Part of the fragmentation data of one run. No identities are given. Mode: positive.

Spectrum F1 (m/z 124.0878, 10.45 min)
mz_array <- c(115.962, 124.088)
intensity_array <- c(37, 1000)

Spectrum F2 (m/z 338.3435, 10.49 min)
mz_array <- c(84.089, 97.102, 111.079, 123.120, 135.007, 190.901, 219.034, 242.854, 250.111, 272.873, 283.291, 296.191, 300.801, 338.345)
intensity_array <- c(104, 162, 125, 121, 92, 112, 83, 83, 83, 112, 92, 133, 146, 1000)

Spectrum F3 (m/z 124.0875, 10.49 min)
mz_array <- c(83.064, 124.087)
intensity_array <- c(28, 1000)

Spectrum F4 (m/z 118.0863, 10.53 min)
mz_array <- c(115.528, 118.086)
intensity_array <- c(40, 1000)

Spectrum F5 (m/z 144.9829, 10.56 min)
mz_array <- c(117.980, 121.947, 121.967, 123.969, 126.965, 131.959, 144.985)
intensity_array <- c(49, 37, 1000, 223, 53, 202, 516)

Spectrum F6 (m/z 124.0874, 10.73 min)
mz_array <- c(115.964, 124.087)
intensity_array <- c(49, 1000)

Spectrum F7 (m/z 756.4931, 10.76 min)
mz_array <- c(183.072, 184.073, 223.005, 233.175, 271.015, 416.691, 418.248, 733.487, 733.995, 753.568, 753.593, 754.018, 754.514, 756.494)
intensity_array <- c(65, 553, 67, 68, 58, 61, 70, 65, 155, 53, 61, 492, 376, 1000)

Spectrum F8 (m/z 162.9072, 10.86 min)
mz_array <- c(107.061, 117.982, 124.092, 136.086, 145.975, 147.089, 162.907)
intensity_array <- c(50, 88, 85, 77, 55, 55, 1000)

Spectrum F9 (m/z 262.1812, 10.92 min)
mz_array <- c(115.995, 118.969, 161.096, 164.930, 173.114, 206.122, 221.867, 244.117, 262.183)
intensity_array <- c(97, 97, 130, 83, 50, 61, 61, 61, 1000)

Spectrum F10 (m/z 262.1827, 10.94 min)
mz_array <- c(194.006, 218.166, 230.874, 245.151, 259.318, 262.182)
intensity_array <- c(68, 94, 54, 79, 43, 1000)

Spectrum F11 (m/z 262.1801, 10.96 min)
mz_array <- c(88.075, 126.957, 139.072, 173.100, 175.998, 184.879, 196.005, 218.157, 238.876, 246.907, 256.888, 257.971)
intensity_array <- c(594, 750, 750, 844, 688, 1000, 375, 625, 688, 625, 500, 469)

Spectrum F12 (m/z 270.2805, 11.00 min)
mz_array <- c(104.071, 129.090, 132.989, 133.930, 175.139, 230.141, 270.282)
intensity_array <- c(76, 104, 109, 84, 45, 76, 1000)

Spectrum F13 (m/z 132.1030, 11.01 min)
mz_array <- c(86.098, 87.098, 88.003, 90.051, 97.011, 111.022, 112.024, 114.068, 115.965, 118.010, 120.029, 121.021, 121.970, 132.100)
intensity_array <- c(1000, 86, 86, 108, 320, 212, 115, 108, 119, 104, 140, 122, 234, 561)

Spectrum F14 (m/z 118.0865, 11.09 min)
mz_array <- c(114.956, 118.087)
intensity_array <- c(58, 1000)

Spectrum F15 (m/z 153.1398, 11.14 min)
mz_array <- c(92.881, 125.091, 137.095, 153.139)
intensity_array <- c(44, 39, 23, 1000)

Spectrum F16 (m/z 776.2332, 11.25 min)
mz_array <- c(167.056, 223.064, 285.010, 299.063, 355.071, 356.067, 359.024, 371.101, 372.104, 373.095, 429.090, 445.114, 446.119, 776.238)
intensity_array <- c(297, 457, 522, 732, 792, 294, 415, 1000, 465, 273, 302, 417, 333, 396)

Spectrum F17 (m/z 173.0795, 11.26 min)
mz_array <- c(100.114, 151.950, 169.952, 173.080)
intensity_array <- c(155, 135, 48, 1000)

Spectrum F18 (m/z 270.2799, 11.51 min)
mz_array <- c(135.002, 170.075, 172.090, 228.221, 253.145, 253.215, 268.222, 268.266, 270.281)
intensity_array <- c(122, 71, 86, 63, 78, 86, 82, 71, 1000)

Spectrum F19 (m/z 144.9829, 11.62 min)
mz_array <- c(104.046, 117.950, 121.968, 123.969, 129.031, 130.959, 131.963, 144.980)
intensity_array <- c(65, 52, 1000, 54, 41, 28, 173, 667)

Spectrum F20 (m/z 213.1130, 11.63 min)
mz_array <- c(130.086, 170.190, 171.200, 172.075, 172.136, 184.097, 213.113)
intensity_array <- c(534, 253, 87, 107, 91, 87, 1000)

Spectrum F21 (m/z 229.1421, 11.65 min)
mz_array <- c(119.979, 120.979, 129.969, 163.964, 181.970, 186.979, 187.974, 200.972, 210.151, 211.126, 229.143)
intensity_array <- c(27, 47, 69, 170, 27, 66, 49, 37, 61, 79, 1000)

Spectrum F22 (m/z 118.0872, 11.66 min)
mz_array <- c(93.961, 118.086)
intensity_array <- c(88, 1000)

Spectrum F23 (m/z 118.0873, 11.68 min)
mz_array <- c(76.934, 94.945, 103.961, 114.865, 118.088)
intensity_array <- c(108, 167, 131, 48, 1000)

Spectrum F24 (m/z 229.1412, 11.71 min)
mz_array <- c(90.981, 119.974, 144.078, 145.950, 148.089, 164.085, 170.152, 184.886, 186.073, 186.986, 188.979, 190.117, 201.090, 229.142)
intensity_array <- c(68, 68, 71, 64, 74, 132, 83, 83, 101, 61, 86, 196, 68, 1000)

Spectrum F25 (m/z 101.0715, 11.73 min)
mz_array <- c(100.076, 100.114, 101.010, 101.071)
intensity_array <- c(100, 61, 49, 1000)

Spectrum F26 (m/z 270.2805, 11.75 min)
mz_array <- c(80.945, 101.072, 172.089, 179.135, 189.115, 200.866, 212.114, 230.069, 268.265, 270.282)
intensity_array <- c(52, 85, 59, 121, 85, 85, 137, 75, 137, 1000)

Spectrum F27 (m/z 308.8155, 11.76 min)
mz_array <- c(80.948, 82.946, 90.977, 112.038, 138.909, 162.883, 184.892, 233.837, 242.867, 266.203, 270.272, 274.095, 307.150, 307.187)
intensity_array <- c(1000, 235, 140, 127, 231, 100, 113, 109, 100, 100, 104, 231, 249, 208)

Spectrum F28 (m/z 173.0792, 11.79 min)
mz_array <- c(148.928, 173.081)
intensity_array <- c(156, 1000)

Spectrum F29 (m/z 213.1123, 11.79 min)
mz_array <- c(130.086, 143.043, 153.163, 170.193, 171.195, 184.092, 194.930, 213.115)
intensity_array <- c(536, 119, 107, 131, 230, 111, 71, 1000)

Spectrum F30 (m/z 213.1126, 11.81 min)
mz_array <- c(83.083, 98.921, 111.117, 130.087, 136.064, 159.097, 170.195, 173.096, 195.129, 213.113)
intensity_array <- c(172, 96, 201, 1000, 79, 96, 92, 79, 96, 896)

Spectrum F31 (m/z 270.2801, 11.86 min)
mz_array <- c(97.098, 111.117, 127.105, 137.093, 167.021, 184.889, 212.805, 231.957, 253.217, 270.282)
intensity_array <- c(86, 64, 92, 73, 105, 38, 48, 70, 57, 1000)

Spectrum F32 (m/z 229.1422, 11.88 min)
mz_array <- c(83.053, 95.085, 116.949, 119.975, 126.036, 142.000, 163.965, 183.070, 190.095, 200.898, 204.918, 211.125, 219.056, 229.143)
intensity_array <- c(47, 49, 51, 79, 64, 79, 74, 55, 57, 45, 53, 81, 45, 1000)

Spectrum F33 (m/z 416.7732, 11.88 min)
mz_array <- c(80.948, 242.850, 247.886, 249.852, 250.905, 253.145, 274.878, 284.813, 354.861, 359.180, 374.924, 387.202, 414.231, 415.234)
intensity_array <- c(1000, 97, 78, 78, 123, 100, 78, 82, 115, 74, 112, 100, 112, 171)

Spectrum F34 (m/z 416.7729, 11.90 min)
mz_array <- c(80.948, 107.965, 119.083, 163.011, 184.890, 190.900, 248.841, 277.880, 300.793, 301.148, 357.166, 359.958, 414.275, 415.229)
intensity_array <- c(1000, 159, 124, 124, 203, 106, 115, 119, 128, 106, 146, 133, 146, 181)

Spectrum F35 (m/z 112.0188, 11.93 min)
mz_array <- c(86.939, 88.005, 89.003, 92.905, 97.011, 98.009, 100.015, 101.012, 106.016, 107.012, 109.020)
intensity_array <- c(92, 626, 302, 126, 1000, 181, 386, 126, 386, 219, 723)

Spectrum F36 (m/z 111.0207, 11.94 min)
mz_array <- c(88.006, 97.010, 98.001, 100.014, 106.014, 109.019)
intensity_array <- c(551, 1000, 154, 141, 199, 481)

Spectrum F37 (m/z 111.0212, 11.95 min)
mz_array <- c(78.999, 88.005, 97.010, 98.007, 106.018, 109.021)
intensity_array <- c(452, 343, 1000, 181, 458, 217)

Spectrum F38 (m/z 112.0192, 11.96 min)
mz_array <- c(79.002, 85.065, 88.006, 89.005, 91.010, 97.012, 98.009, 100.013, 103.973, 106.017, 107.016, 109.022, 110.015)
intensity_array <- c(141, 108, 123, 100, 115, 1000, 372, 282, 97, 457, 253, 379, 156)

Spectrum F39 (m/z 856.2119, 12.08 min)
mz_array <- c(301.062, 355.072, 356.074, 357.072, 358.077, 359.031, 371.099, 372.103, 373.096, 523.130, 852.250, 852.547, 854.252, 856.216)
intensity_array <- c(185, 353, 275, 171, 217, 278, 199, 132, 180, 111, 150, 174, 122, 1000)

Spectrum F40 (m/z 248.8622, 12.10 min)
mz_array <- c(80.949, 82.946, 107.953, 122.033, 124.086, 125.093, 148.086, 165.112, 189.115, 206.149, 207.143, 230.147, 247.167, 247.243)
intensity_array <- c(610, 93, 57, 77, 1000, 167, 117, 93, 47, 87, 63, 70, 320, 107)

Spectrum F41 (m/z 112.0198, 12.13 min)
mz_array <- c(88.006, 89.004, 97.011, 98.006, 99.997, 100.016, 101.013, 106.016, 109.013, 110.015)
intensity_array <- c(517, 136, 790, 153, 62, 386, 216, 1000, 358, 170)

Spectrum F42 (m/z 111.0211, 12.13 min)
mz_array <- c(88.005, 97.010, 100.015, 111.021)
intensity_array <- c(442, 1000, 611, 106)

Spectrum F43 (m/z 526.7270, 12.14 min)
mz_array <- c(143.013, 150.981, 188.901, 190.901, 192.901, 196.856, 226.036, 226.950, 238.181, 277.093, 293.074, 359.128, 487.215, 524.357)
intensity_array <- c(138, 109, 113, 1000, 98, 127, 98, 98, 113, 116, 102, 95, 98, 109)

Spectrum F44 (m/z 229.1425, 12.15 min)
mz_array <- c(131.971, 145.956, 163.965, 173.083, 184.891, 187.981, 188.904, 189.118, 190.092, 229.144)
intensity_array <- c(92, 101, 95, 92, 86, 98, 95, 74, 77, 1000)

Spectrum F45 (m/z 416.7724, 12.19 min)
mz_array <- c(80.948, 82.946, 116.054, 190.903, 200.862, 202.108, 248.862, 300.806, 302.005, 361.018, 362.675, 371.222, 399.220, 415.200)
intensity_array <- c(1000, 398, 157, 398, 102, 102, 246, 89, 89, 102, 127, 110, 110, 182)

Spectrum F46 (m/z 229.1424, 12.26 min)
mz_array <- c(85.060, 86.096, 115.078, 121.972, 146.072, 148.086, 158.068, 174.101, 183.951, 186.975, 203.018, 213.114, 213.136, 229.143)
intensity_array <- c(78, 119, 78, 71, 115, 51, 98, 68, 61, 68, 95, 112, 71, 1000)

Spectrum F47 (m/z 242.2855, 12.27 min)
mz_array <- c(85.106, 181.196, 184.890, 199.108, 227.095, 229.905, 238.879, 242.286)
intensity_array <- c(71, 37, 63, 52, 60, 50, 131, 1000)

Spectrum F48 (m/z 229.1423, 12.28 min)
mz_array <- c(82.947, 90.978, 107.968, 142.990, 148.084, 158.966, 161.020, 186.100, 212.128, 213.115, 227.215, 229.144)
intensity_array <- c(37, 151, 47, 70, 47, 37, 49, 55, 41, 33, 45, 1000)

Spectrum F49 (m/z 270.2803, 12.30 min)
mz_array <- c(104.999, 116.070, 125.132, 128.146, 134.061, 135.006, 148.086, 152.041, 158.158, 184.979, 203.130, 205.042, 268.255, 270.283)
intensity_array <- c(47, 55, 113, 53, 58, 63, 53, 58, 58, 111, 82, 47, 90, 1000)

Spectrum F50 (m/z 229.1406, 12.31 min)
mz_array <- c(107.050, 119.974, 145.937, 145.957, 148.090, 163.973, 168.025, 169.083, 181.969, 204.994, 211.096, 211.136, 229.142)
intensity_array <- c(70, 138, 70, 85, 58, 41, 66, 46, 46, 61, 61, 34, 1000)

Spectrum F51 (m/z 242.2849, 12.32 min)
mz_array <- c(80.949, 82.937, 107.085, 126.055, 133.974, 154.071, 159.971, 242.286)
intensity_array <- c(45, 110, 51, 60, 83, 54, 71, 1000)

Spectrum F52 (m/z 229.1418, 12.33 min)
mz_array <- c(84.085, 116.948, 121.978, 129.967, 145.957, 160.087, 162.993, 163.951, 163.967, 166.959, 170.999, 184.054, 186.964, 229.143)
intensity_array <- c(74, 71, 51, 58, 178, 74, 63, 58, 81, 81, 56, 104, 76, 1000)

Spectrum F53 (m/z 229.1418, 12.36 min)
mz_array <- c(132.042, 134.961, 141.092, 141.990, 145.953, 159.971, 163.962, 181.976, 184.890, 186.982, 229.142)
intensity_array <- c(73, 90, 79, 104, 223, 48, 71, 62, 99, 79, 1000)

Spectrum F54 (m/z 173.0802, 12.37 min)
mz_array <- c(133.932, 149.939, 173.078)
intensity_array <- c(128, 115, 1000)

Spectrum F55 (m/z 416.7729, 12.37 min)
mz_array <- c(80.949, 82.943, 107.968, 174.999, 181.032, 190.905, 249.970, 299.167, 304.990, 314.239, 346.786, 352.858, 359.821, 415.200)
intensity_array <- c(1000, 152, 186, 143, 105, 553, 105, 127, 156, 110, 135, 105, 110, 359)

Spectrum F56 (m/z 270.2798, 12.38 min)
mz_array <- c(156.061, 184.891, 188.124, 193.121, 212.162, 226.263, 227.257, 231.118, 240.226, 254.262, 270.283)
intensity_array <- c(77, 60, 70, 67, 107, 94, 208, 94, 77, 77, 1000)

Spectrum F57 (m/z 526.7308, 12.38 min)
mz_array <- c(112.052, 190.904, 191.903, 208.911, 231.062, 260.919, 268.282, 275.892, 282.278, 284.817, 286.286, 317.211, 358.825, 524.821)
intensity_array <- c(151, 1000, 243, 160, 155, 141, 189, 155, 252, 204, 160, 146, 165, 151)

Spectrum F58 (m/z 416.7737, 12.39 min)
mz_array <- c(80.948, 179.061, 184.883, 190.903, 208.912, 220.852, 244.847, 247.093, 256.918, 271.151, 310.829, 371.229, 414.297, 415.258)
intensity_array <- c(1000, 143, 120, 309, 101, 101, 124, 101, 101, 138, 138, 111, 249, 175)

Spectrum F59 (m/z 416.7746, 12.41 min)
mz_array <- c(80.949, 82.944, 123.040, 191.030, 217.079, 248.860, 249.859, 253.106, 253.133, 279.202, 284.818, 358.115, 358.150, 360.090)
intensity_array <- c(1000, 343, 128, 100, 164, 128, 119, 146, 105, 128, 142, 96, 128, 151)

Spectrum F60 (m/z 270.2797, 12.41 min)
mz_array <- c(80.950, 149.070, 151.116, 197.079, 208.886, 244.152, 268.263, 270.282)
intensity_array <- c(60, 63, 63, 52, 77, 77, 43, 1000)

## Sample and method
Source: Mus musculus
Acquired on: maXis
Project: CalTech murine model autism study
Repository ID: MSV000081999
